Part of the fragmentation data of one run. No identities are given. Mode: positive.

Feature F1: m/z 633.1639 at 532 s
121.067 <10>; 209.029 <6>; 223.067 <20>; 225.066 <8>; 233.195 <11>; 267.006 <9>; 281.058 <9>; 301.068 <6>; 355.076 <10>; 356.077 <9>; 357.075 <21>; 358.077 <11>; 361.046 <6>; 601.379 <9>; 630.393 <15>; 630.885 <8>; 631.379 <18>; 633.164 <100>

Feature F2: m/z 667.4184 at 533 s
133.089 <9>; 233.199 <20>; 240.276 <34>; 241.278 <9>; 282.294 <32>; 312.294 <12>; 313.301 <7>; 523.507 <13>; 524.517 <92>; 525.517 <29>; 526.526 <9>; 623.391 <20>; 623.893 <13>; 624.383 <7>; 664.597 <7>; 665.457 <9>; 667.416 <100>

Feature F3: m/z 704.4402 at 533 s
133.090 <5>; 184.077 <100>; 185.080 <4>; 277.220 <4>; 623.391 <5>; 623.885 <4>; 704.435 <45>

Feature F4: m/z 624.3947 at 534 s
331.962 <1>; 351.968 <1>; 393.979 <3>; 413.987 <2>; 415.984 <1>; 455.997 <3>; 476.006 <3>; 478.001 <4>; 540.018 <13>; 541.021 <2>; 558.029 <4>; 622.043 <100>; 624.394 <4>

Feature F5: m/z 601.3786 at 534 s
121.067 <2>; 147.081 <1>; 164.011 <1>; 165.094 <1>; 184.894 <1>; 233.194 <3>; 266.292 <1>; 267.165 <1>; 277.223 <2>; 289.178 <1>; 308.309 <1>; 407.217 <1>; 451.246 <1>; 465.233 <1>; 545.810 <1>; 598.408 <1>; 599.391 <1>; 599.444 <1>; 601.377 <100>

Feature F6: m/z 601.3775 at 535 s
121.066 <2>; 141.074 <1>; 157.067 <1>; 184.893 <1>; 233.196 <2>; 234.200 <1>; 247.209 <1>; 266.293 <1>; 277.220 <2>; 311.191 <1>; 407.215 <1>; 419.254 <1>; 451.246 <1>; 463.285 <1>; 465.215 <1>; 545.307 <1>; 553.273 <1>; 601.378 <100>

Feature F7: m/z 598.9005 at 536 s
89.061 <28>; 120.969 <32>; 121.067 <100>; 133.089 <28>; 141.074 <31>; 233.197 <47>; 234.198 <24>; 266.289 <48>; 277.223 <47>; 289.181 <33>; 308.308 <37>; 451.235 <26>; 553.280 <28>; 571.355 <25>; 595.367 <26>; 595.450 <28>

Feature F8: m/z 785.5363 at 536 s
89.061 <1>; 133.086 <2>; 226.259 <7>; 227.262 <2>; 233.192 <1>; 268.280 <13>; 269.283 <3>; 277.220 <1>; 782.581 <1>; 782.649 <5>; 783.650 <5>; 785.537 <100>

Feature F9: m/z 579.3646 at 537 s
89.062 <1>; 121.068 <2>; 147.082 <1>; 149.097 <1>; 156.075 <1>; 165.094 <1>; 166.099 <1>; 233.197 <3>; 242.852 <1>; 277.220 <1>; 407.213 <1>; 447.289 <1>; 451.240 <1>; 463.277 <1>; 464.281 <1>; 465.225 <1>; 523.304 <1>; 551.333 <1>; 577.401 <1>; 579.363 <100>

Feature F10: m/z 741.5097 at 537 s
124.080 <1>; 133.085 <1>; 226.259 <1>; 268.278 <2>; 306.283 <3>; 308.301 <4>; 309.309 <1>; 342.788 <1>; 433.236 <2>; 434.247 <1>; 599.443 <3>; 738.615 <2>; 739.505 <1>; 739.621 <1>; 741.508 <100>

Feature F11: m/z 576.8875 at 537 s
80.948 <39>; 89.060 <46>; 95.049 <33>; 121.068 <45>; 125.096 <32>; 133.089 <31>; 185.994 <33>; 233.196 <100>; 277.225 <54>

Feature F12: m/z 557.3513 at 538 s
121.067 <2>; 165.096 <1>; 184.891 <2>; 233.192 <2>; 277.223 <2>; 281.057 <1>; 285.013 <1>; 463.280 <2>; 507.309 <1>; 557.351 <100>

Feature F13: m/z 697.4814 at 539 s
124.082 <1>; 255.210 <1>; 292.302 <2>; 306.286 <1>; 676.599 <1>; 678.606 <1>; 679.613 <1>; 694.532 <1>; 694.596 <4>; 695.528 <1>; 695.603 <3>; 697.483 <100>

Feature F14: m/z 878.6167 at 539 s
254.218 <2>; 255.220 <1>; 298.245 <1>; 299.244 <1>; 342.271 <1>; 676.480 <1>; 858.640 <1>; 875.585 <1>; 878.617 <100>

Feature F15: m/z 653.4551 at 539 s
125.096 <1>; 206.903 <1>; 377.200 <1>; 616.372 <1>; 651.443 <1>; 653.456 <100>

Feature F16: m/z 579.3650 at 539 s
121.068 <8>; 128.958 <7>; 133.087 <9>; 165.095 <11>; 233.195 <12>; 277.220 <16>; 579.364 <100>

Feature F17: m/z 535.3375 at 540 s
121.064 <2>; 142.030 <2>; 147.120 <2>; 184.894 <3>; 185.080 <2>; 233.195 <2>; 256.272 <1>; 281.298 <2>; 282.285 <6>; 309.283 <2>; 397.387 <2>; 419.246 <2>; 479.282 <1>; 495.312 <3>; 496.311 <2>; 507.317 <1>; 535.337 <100>

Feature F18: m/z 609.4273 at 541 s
609.353 <3>; 609.428 <100>

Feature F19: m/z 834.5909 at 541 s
254.223 <1>; 255.219 <1>; 831.577 <1>; 834.589 <100>

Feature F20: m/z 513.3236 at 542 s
142.030 <5>; 142.943 <4>; 184.894 <8>; 233.194 <6>; 242.854 <4>; 245.151 <7>; 256.265 <5>; 283.269 <8>; 463.281 <8>; 513.324 <100>

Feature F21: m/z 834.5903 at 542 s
254.220 <2>; 255.219 <1>; 631.444 <1>; 814.622 <1>; 830.573 <1>; 831.573 <1>; 834.590 <100>

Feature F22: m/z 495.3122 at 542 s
132.991 <3>; 184.893 <5>; 492.366 <3>; 493.324 <100>; 493.380 <7>; 495.311 <58>

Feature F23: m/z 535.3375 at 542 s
142.030 <11>; 184.892 <22>; 256.274 <13>; 282.285 <30>; 346.796 <12>; 495.313 <59>; 496.311 <19>; 535.337 <100>

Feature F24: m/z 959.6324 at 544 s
89.061 <1>; 109.103 <1>; 133.090 <1>; 268.283 <3>; 277.221 <1>; 790.556 <1>; 955.676 <1>; 956.678 <1>; 959.627 <100>

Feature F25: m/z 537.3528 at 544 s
142.029 <6>; 184.889 <5>; 242.850 <3>; 243.125 <2>; 282.287 <11>; 495.316 <5>; 535.844 <3>; 537.352 <100>

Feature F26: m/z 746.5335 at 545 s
164.922 <1>; 240.269 <1>; 254.215 <1>; 282.301 <1>; 493.323 <1>; 744.512 <1>; 746.535 <100>

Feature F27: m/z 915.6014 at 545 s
164.922 <1>; 226.259 <1>; 233.192 <1>; 268.284 <4>; 269.279 <1>; 911.651 <1>; 912.674 <1>; 915.601 <100>

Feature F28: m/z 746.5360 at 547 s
164.923 <1>; 222.881 <1>; 240.273 <1>; 255.221 <1>; 282.298 <1>; 308.314 <1>; 313.279 <1>; 493.327 <1>; 746.534 <100>

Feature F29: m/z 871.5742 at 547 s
87.047 <1>; 89.062 <1>; 164.926 <1>; 226.259 <4>; 268.279 <3>; 269.287 <1>; 867.615 <1>; 871.574 <100>

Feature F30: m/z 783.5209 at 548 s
115.075 <4>; 222.885 <9>; 226.257 <5>; 254.219 <4>; 308.312 <4>; 309.315 <5>; 524.513 <9>; 525.518 <5>; 783.520 <100>

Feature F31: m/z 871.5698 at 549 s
133.088 <1>; 142.942 <2>; 164.926 <1>; 226.256 <8>; 227.258 <2>; 264.853 <1>; 268.281 <12>; 269.281 <2>; 277.219 <1>; 511.295 <2>; 869.656 <1>; 871.574 <100>

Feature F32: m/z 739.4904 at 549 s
164.923 <11>; 166.922 <2>; 234.197 <1>; 254.219 <3>; 266.289 <1>; 306.289 <2>; 308.306 <1>; 313.282 <1>; 433.238 <2>; 736.545 <3>; 737.548 <1>; 737.636 <1>; 739.492 <100>

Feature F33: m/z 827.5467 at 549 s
133.091 <1>; 142.940 <1>; 226.260 <3>; 227.261 <1>; 268.281 <5>; 269.282 <1>; 566.562 <1>; 567.565 <1>; 827.546 <100>

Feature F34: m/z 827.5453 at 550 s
133.087 <1>; 164.925 <1>; 222.882 <1>; 226.257 <3>; 233.203 <1>; 268.280 <4>; 269.283 <1>; 566.564 <3>; 827.547 <100>

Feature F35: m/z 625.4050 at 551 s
289.949 <1>; 331.961 <2>; 351.965 <1>; 393.981 <3>; 413.983 <2>; 415.980 <2>; 455.998 <3>; 476.005 <3>; 478.001 <4>; 540.019 <11>; 541.023 <2>; 558.030 <4>; 559.035 <1>; 622.043 <100>; 623.045 <24>; 625.406 <9>

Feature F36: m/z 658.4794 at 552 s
145.055 <1>; 167.057 <1>; 184.892 <1>; 284.818 <1>; 307.219 <1>; 357.292 <1>; 358.291 <1>; 405.275 <1>; 406.270 <1>; 522.494 <1>; 655.490 <1>; 658.480 <100>

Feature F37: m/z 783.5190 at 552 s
89.058 <1>; 266.291 <1>; 267.295 <1>; 268.283 <1>; 278.227 <1>; 308.311 <1>; 464.298 <1>; 522.511 <1>; 524.513 <3>; 780.567 <1>; 783.520 <100>

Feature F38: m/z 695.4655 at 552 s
142.940 <4>; 164.921 <4>; 254.213 <3>; 319.235 <3>; 680.542 <3>; 692.507 <7>; 693.521 <11>; 695.465 <100>

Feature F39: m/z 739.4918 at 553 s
164.923 <4>; 306.285 <1>; 308.303 <2>; 433.244 <2>; 434.249 <1>; 488.275 <1>; 736.557 <2>; 737.554 <1>; 739.491 <100>

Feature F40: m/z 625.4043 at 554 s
331.958 <1>; 393.979 <3>; 413.984 <1>; 415.982 <1>; 455.999 <2>; 476.005 <2>; 477.998 <4>; 540.017 <12>; 541.021 <2>; 558.028 <3>; 622.042 <100>; 623.045 <26>; 625.406 <9>

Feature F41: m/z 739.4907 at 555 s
121.068 <1>; 142.943 <2>; 164.924 <3>; 184.895 <2>; 306.287 <2>; 308.301 <4>; 414.310 <1>; 433.243 <3>; 488.286 <1>; 669.431 <2>; 736.553 <2>; 737.510 <1>; 739.493 <100>

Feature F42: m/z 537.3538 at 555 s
140.070 <2>; 142.030 <5>; 184.892 <4>; 216.905 <2>; 242.851 <2>; 281.300 <2>; 282.286 <13>; 283.284 <3>; 299.312 <3>; 355.076 <2>; 464.509 <2>; 537.351 <100>

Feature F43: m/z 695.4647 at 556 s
184.892 <1>; 229.162 <1>; 255.219 <1>; 292.310 <1>; 318.212 <1>; 321.268 <1>; 339.277 <3>; 340.273 <1>; 395.265 <3>; 396.261 <1>; 414.307 <5>; 415.315 <2>; 427.324 <1>; 693.539 <2>; 695.465 <100>

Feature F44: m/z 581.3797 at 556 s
164.926 <3>; 184.890 <2>; 578.464 <2>; 579.463 <2>; 581.379 <100>

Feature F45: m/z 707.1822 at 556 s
184.077 <17>; 184.890 <2>; 223.070 <7>; 225.064 <4>; 267.002 <3>; 268.998 <3>; 281.054 <6>; 282.058 <6>; 283.055 <3>; 285.017 <4>; 286.013 <3>; 297.086 <3>; 299.067 <3>; 300.073 <3>; 341.021 <3>; 342.023 <3>; 343.019 <4>; 355.077 <7>; 355.266 <2>; 356.079 <4>; 357.075 <15>; 358.078 <4>; 361.033 <3>; 371.109 <3>; 373.104 <4>; 431.091 <2>; 694.593 <4>; 707.185 <100>

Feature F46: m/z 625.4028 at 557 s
269.941 <1>; 289.949 <1>; 331.962 <2>; 351.965 <1>; 393.980 <3>; 413.987 <2>; 415.980 <2>; 455.997 <3>; 476.003 <3>; 478.000 <4>; 540.016 <12>; 541.021 <2>; 558.026 <5>; 622.042 <100>; 623.045 <27>; 625.406 <9>

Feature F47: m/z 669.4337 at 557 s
145.105 <3>; 147.069 <4>; 149.138 <3>; 161.135 <3>; 193.129 <4>; 207.036 <5>; 215.182 <5>; 221.088 <6>; 225.045 <4>; 263.237 <4>; 267.003 <2>; 268.009 <3>; 285.019 <4>; 299.071 <5>; 321.267 <4>; 339.279 <3>; 341.026 <15>; 342.017 <3>; 343.027 <3>; 355.077 <7>; 355.270 <8>; 357.288 <24>; 358.288 <4>; 359.038 <11>; 427.321 <4>; 430.095 <4>; 652.576 <3>; 669.434 <100>

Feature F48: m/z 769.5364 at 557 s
254.291 <2>; 427.313 <1>; 488.295 <2>; 708.191 <2>; 709.182 <2>; 766.519 <3>; 766.576 <3>; 767.527 <3>; 767.585 <2>; 769.538 <100>

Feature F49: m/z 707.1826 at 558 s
147.074 <2>; 164.921 <2>; 184.075 <18>; 185.079 <2>; 216.923 <2>; 223.068 <5>; 224.069 <3>; 225.064 <5>; 269.004 <3>; 282.066 <3>; 285.017 <4>; 287.010 <3>; 299.070 <2>; 301.064 <4>; 343.021 <4>; 355.078 <6>; 356.076 <7>; 357.075 <8>; 358.077 <8>; 359.035 <2>; 360.037 <4>; 361.036 <2>; 429.098 <2>; 431.095 <4>; 703.549 <2>; 704.470 <2>; 705.502 <3>; 707.183 <100>

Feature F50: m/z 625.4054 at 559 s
289.948 <1>; 331.961 <1>; 393.980 <3>; 413.987 <2>; 415.981 <1>; 455.997 <2>; 476.002 <3>; 478.000 <4>; 540.017 <11>; 541.021 <2>; 558.032 <3>; 622.042 <100>; 623.045 <25>; 625.406 <10>

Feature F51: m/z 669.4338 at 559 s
125.098 <4>; 135.119 <4>; 145.103 <5>; 147.118 <3>; 149.136 <4>; 199.152 <4>; 201.167 <3>; 215.186 <6>; 227.147 <5>; 233.161 <3>; 243.176 <3>; 245.159 <12>; 247.176 <3>; 247.247 <5>; 265.255 <3>; 309.265 <39>; 310.266 <6>; 319.248 <6>; 337.260 <30>; 338.262 <3>; 341.024 <3>; 355.271 <100>; 356.274 <14>; 357.291 <5>; 373.279 <7>; 637.533 <4>; 652.580 <3>; 669.432 <56>

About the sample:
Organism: Homo sapiens
Mass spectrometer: maXis
Preparation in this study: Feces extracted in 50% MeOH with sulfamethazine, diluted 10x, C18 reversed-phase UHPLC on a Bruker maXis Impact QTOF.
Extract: 50% methanol
Treatment: with buffer
Method: C18 RP-UHPLC, Bruker maXis Impact
Material: feces
Clinical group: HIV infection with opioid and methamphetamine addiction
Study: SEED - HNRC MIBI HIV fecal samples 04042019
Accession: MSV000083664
